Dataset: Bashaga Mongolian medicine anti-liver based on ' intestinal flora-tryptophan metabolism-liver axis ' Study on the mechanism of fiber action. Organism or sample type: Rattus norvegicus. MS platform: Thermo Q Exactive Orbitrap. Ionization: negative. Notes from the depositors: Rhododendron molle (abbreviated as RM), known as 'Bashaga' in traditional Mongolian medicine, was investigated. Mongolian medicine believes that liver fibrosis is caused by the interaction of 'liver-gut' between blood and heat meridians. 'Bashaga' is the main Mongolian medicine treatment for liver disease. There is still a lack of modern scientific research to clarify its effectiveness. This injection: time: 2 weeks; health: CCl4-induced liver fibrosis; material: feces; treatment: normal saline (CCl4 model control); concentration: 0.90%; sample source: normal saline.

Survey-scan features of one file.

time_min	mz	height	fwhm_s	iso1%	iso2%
7.06	373.205	1.7e5	9	-	-
7.06	463.343	6.7e4	15	-	-
7.06	211.946	4.6e4	13	-	-
7.06	492.109	4.0e4	15	-	-
7.06	341.836	3.9e4	13	-	-
7.06	168.931	3.5e4	65	-	-
7.10	363.221	2.2e5	11	25	-
7.10	226.824	1.6e5	106	-	-
7.10	221.842	1.5e5	20	-	-
7.10	501.322	1.1e5	15	-	-
7.10	552.331	9.3e4	11	-	-
7.10	527.304	9.3e4	17	-	-
7.10	583.327	7.3e4	15	-	-
7.10	472.833	5.0e4	15	-	-
7.10	316.815	4.5e4	15	-	-
7.10	146.024	4.4e4	17	-	-
7.10	473.291	4.1e4	13	-	-
7.10	158.846	3.9e4	11	-	-
7.10	204.863	3.5e4	11	-	-
7.10	295.922	3.3e4	17	-	-
7.10	171.865	3.2e4	9	-	-
7.10	482.789	3.0e4	13	-	-
7.14	521.294	2.4e5	13	-	-
7.14	455.247	1.6e5	11	-	-
7.14	237.149	1.3e5	7	-	-
7.14	489.322	1.1e5	11	-	-
7.14	450.330	1.1e5	9	-	-
7.14	525.289	9.9e4	13	55	-
7.14	484.273	9.9e4	9	-	-
7.14	259.877	9.7e4	13	-	-
7.14	601.469	7.7e4	9	-	-
7.14	353.849	6.8e4	17	-	-
7.14	433.295	6.0e4	9	-	-
7.14	337.239	5.9e4	11	-	-
7.14	539.303	5.5e4	15	-	-
7.14	276.868	4.7e4	11	-	-
7.14	210.949	4.5e4	11	-	-
7.14	594.265	4.4e4	11	-	-
7.14	189.931	3.9e4	11	-	-
7.14	289.796	3.8e4	15	-	-
